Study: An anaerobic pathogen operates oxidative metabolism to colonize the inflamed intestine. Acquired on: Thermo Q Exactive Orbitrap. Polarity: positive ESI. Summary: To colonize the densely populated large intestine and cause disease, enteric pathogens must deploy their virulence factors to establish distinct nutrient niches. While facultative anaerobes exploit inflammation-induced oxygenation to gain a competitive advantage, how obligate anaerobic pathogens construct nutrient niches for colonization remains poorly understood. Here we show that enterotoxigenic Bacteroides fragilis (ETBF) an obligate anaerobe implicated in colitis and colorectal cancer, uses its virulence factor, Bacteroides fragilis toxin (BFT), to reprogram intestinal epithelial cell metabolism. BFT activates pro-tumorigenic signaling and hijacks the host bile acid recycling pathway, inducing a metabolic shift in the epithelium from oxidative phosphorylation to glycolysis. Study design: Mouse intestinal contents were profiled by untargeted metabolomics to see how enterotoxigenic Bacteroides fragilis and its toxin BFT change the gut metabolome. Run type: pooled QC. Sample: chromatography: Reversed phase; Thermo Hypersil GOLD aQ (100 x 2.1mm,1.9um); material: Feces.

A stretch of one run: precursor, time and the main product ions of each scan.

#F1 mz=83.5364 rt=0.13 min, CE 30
<62.524, 100>

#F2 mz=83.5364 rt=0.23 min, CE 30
<53.032, 68>,
<60.459, 75>,
<63.437, 73>,
<67.266, 82>,
<67.813, 74>,
<70.457, 77>,
<72.028, 100>

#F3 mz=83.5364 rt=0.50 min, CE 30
<64.314, 98>,
<71.516, 100>,
<71.658, 97>,
<76.718, 93>

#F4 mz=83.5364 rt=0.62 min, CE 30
<59.854, 100>,
<64.154, 78>

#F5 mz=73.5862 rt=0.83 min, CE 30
<51.058, 56>,
<51.559, 2>,
<53.039, 3>,
<55.055, 47>,
<56.050, 16>,
<56.058, 2>,
<57.034, 2>,
<58.065, 37>,
<58.820, 1>,
<62.024, 9>,
<65.073, 3>,
<67.054, 2>,
<68.050, 2>,
<70.065, 9>,
<71.029, 23>,
<71.530, 2>,
<72.081, 100>

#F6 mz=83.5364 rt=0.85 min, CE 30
<51.017, 2>,
<54.018, 4>,
<56.050, 4>,
<60.958, 3>,
<62.024, 12>,
<63.023, 77>,
<68.014, 2>,
<68.020, 4>,
<71.029, 13>,
<72.028, 100>,
<81.034, 3>,
<82.014, 5>

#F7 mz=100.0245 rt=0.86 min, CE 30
<55.042, 1>,
<55.055, 2>,
<56.050, 2>,
<56.965, 5>,
<57.935, 6>,
<58.933, 4>,
<58.943, 2>,
<58.954, 2>,
<58.998, 4>,
<59.930, 2>,
<60.045, 2>,
<67.990, 3>,
<69.994, 1>,
<70.065, 3>,
<72.044, 2>,
<75.936, 2>,
<76.995, 2>,
<77.009, 2>,
<78.999, 24>,
<79.996, 6>,
<82.014, 49>,
<84.081, 5>,
<88.005, 100>,
<89.002, 38>,
<97.010, 14>,
<98.007, 4>,
<100.024, 78>

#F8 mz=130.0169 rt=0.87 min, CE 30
<56.050, 3>,
<67.054, 3>,
<68.050, 1>,
<68.982, 4>,
<70.980, 2>,
<72.081, 2>,
<73.084, 1>,
<82.014, 5>,
<84.012, 4>,
<84.045, 2>,
<84.081, 100>,
<84.960, 3>,
<85.085, 7>,
<86.993, 4>,
<88.953, 24>,
<88.991, 3>,
<100.024, 4>,
<102.022, 8>,
<105.003, 1>,
<110.009, 9>,
<112.006, 3>,
<112.075, 2>,
<113.115, 8>,
<120.032, 9>,
<128.019, 10>,
<130.017, 4>

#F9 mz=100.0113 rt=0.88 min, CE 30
<55.042, 2>,
<56.965, 6>,
<57.935, 6>,
<58.933, 6>,
<58.943, 3>,
<58.998, 6>,
<59.930, 3>,
<60.045, 3>,
<67.990, 2>,
<69.994, 2>,
<75.936, 3>,
<78.999, 38>,
<79.997, 13>,
<81.962, 2>,
<82.014, 100>,
<84.081, 4>,
<88.005, 76>,
<89.002, 30>,
<93.054, 2>,
<97.010, 10>,
<98.007, 3>

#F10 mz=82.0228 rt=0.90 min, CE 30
<53.019, 4>,
<56.965, 23>,
<62.024, 82>,
<67.022, 4>,
<67.998, 1>,
<71.029, 100>,
<80.035, 5>

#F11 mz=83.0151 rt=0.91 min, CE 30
<53.019, 4>,
<62.024, 87>,
<63.023, 10>,
<67.022, 6>,
<71.029, 100>,
<72.028, 13>,
<80.035, 4>,
<83.015, 5>

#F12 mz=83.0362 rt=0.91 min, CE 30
<53.019, 6>,
<62.024, 94>,
<63.023, 11>,
<67.022, 4>,
<67.998, 1>,
<71.029, 100>,
<72.028, 10>,
<80.035, 3>

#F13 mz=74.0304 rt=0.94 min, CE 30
<50.516, 2>,
<50.989, 2>,
<51.515, 1>,
<53.019, 6>,
<58.998, 2>,
<62.024, 90>,
<62.524, 16>,
<63.023, 8>,
<67.022, 5>,
<67.998, 5>,
<68.999, 1>,
<71.029, 100>,
<71.530, 19>,
<72.028, 9>

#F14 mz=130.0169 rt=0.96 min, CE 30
<70.065, 2>,
<84.045, 3>,
<84.081, 100>,
<88.953, 2>

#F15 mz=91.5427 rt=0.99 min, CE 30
<82.014, 100>,
<88.503, 65>,
<89.002, 56>

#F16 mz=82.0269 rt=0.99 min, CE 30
<56.965, 19>,
<62.024, 78>,
<71.029, 100>,
<80.035, 5>

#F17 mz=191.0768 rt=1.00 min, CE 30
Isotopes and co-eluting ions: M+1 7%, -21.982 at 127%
<70.029, 1>,
<76.040, 1>,
<84.081, 1>,
<106.951, 1>,
<122.925, 20>,
<145.061, 1>,
<173.030, 1>,
<191.077, 100>

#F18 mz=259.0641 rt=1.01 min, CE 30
<122.924, 100>,
<190.912, 4>,
<191.044, 3>,
<191.077, 28>

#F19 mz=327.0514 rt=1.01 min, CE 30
<84.081, 1>,
<106.951, 12>,
<122.924, 94>,
<174.938, 8>,
<190.912, 13>,
<191.042, 15>,
<191.077, 100>,
<199.991, 2>,
<242.926, 5>,
<258.900, 7>,
<259.065, 2>

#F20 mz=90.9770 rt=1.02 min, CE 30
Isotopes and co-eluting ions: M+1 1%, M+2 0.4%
<52.077, 81>,
<54.019, 89>,
<58.021, 88>,
<60.027, 75>,
<60.050, 96>,
<61.005, 85>,
<65.006, 76>,
<65.970, 100>,
<66.014, 82>,
<74.891, 75>,
<75.985, 81>,
<77.056, 89>,
<78.902, 83>,
<90.977, 100>

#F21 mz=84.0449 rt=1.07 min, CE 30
<56.050, 48>,
<84.045, 100>

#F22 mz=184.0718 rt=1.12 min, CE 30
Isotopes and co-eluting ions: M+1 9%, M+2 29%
<55.018, 1>,
<57.045, 1>,
<68.050, 1>,
<70.065, 2>,
<84.045, 1>,
<84.081, 2>,
<95.060, 1>,
<96.045, 14>,
<98.060, 1>,
<100.040, 1>,
<104.107, 12>,
<112.039, 1>,
<112.050, 2>,
<112.087, 1>,
<114.055, 12>,
<122.024, 2>,
<122.060, 2>,
<124.040, 1>,
<138.066, 61>,
<140.034, 12>,
<140.082, 3>,
<142.050, 1>,
<154.050, 3>,
<156.066, 1>,
<156.077, 2>,
<166.062, 36>,
<184.074, 100>

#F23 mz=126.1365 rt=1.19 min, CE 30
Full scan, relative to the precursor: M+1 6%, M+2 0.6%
<61.092, 9>,
<84.960, 9>,
<126.137, 100>

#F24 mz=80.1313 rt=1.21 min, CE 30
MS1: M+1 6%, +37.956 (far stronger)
<53.039, 3>,
<58.070, 9>,
<60.075, 8>,
<61.092, 33>,
<62.089, 100>,
<73.992, 2>

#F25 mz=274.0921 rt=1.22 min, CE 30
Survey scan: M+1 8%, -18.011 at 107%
<60.045, 11>,
<70.065, 17>,
<84.045, 18>,
<97.029, 63>,
<109.028, 12>,
<114.055, 15>,
<114.066, 15>,
<121.028, 39>,
<127.039, 7>,
<130.050, 95>,
<142.050, 41>,
<151.039, 9>,
<154.050, 10>,
<164.070, 12>,
<167.034, 29>,
<179.034, 12>,
<184.075, 6>,
<185.057, 8>,
<192.065, 23>,
<196.060, 9>,
<197.044, 23>,
<199.072, 16>,
<210.077, 6>,
<226.071, 32>,
<228.098, 35>,
<238.071, 100>,
<256.081, 56>,
<256.125, 7>

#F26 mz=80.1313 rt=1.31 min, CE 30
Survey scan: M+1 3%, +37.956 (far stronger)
<53.039, 2>,
<58.070, 6>,
<60.075, 8>,
<60.086, 2>,
<61.092, 34>,
<62.089, 100>

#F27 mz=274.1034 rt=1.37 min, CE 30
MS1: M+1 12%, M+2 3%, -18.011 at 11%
<60.056, 4>,
<70.065, 38>,
<72.081, 3>,
<84.045, 2>,
<84.081, 11>,
<112.087, 2>,
<114.066, 24>,
<116.071, 3>,
<129.102, 2>,
<130.050, 2>,
<130.086, 2>,
<149.071, 3>,
<158.093, 1>,
<166.098, 2>,
<175.119, 10>,
<175.144, 2>,
<183.077, 1>,
<193.061, 3>,
<210.088, 10>,
<211.071, 3>,
<214.156, 1>,
<215.139, 2>,
<228.098, 100>,
<238.071, 2>,
<256.089, 2>,
<256.128, 1>,
<257.161, 5>,
<274.102, 51>

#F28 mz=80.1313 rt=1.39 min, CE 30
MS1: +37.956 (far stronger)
<53.039, 26>,
<61.092, 37>,
<62.089, 100>,
<62.095, 24>

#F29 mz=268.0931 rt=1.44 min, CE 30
<136.062, 100>,
<179.045, 3>,
<196.072, 1>,
<197.056, 9>,
<208.072, 2>,
<250.083, 2>

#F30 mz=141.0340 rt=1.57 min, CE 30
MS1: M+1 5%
<97.031, 1>,
<97.969, 1>,
<113.026, 2>,
<113.964, 1>,
<123.023, 1>,
<141.034, 100>
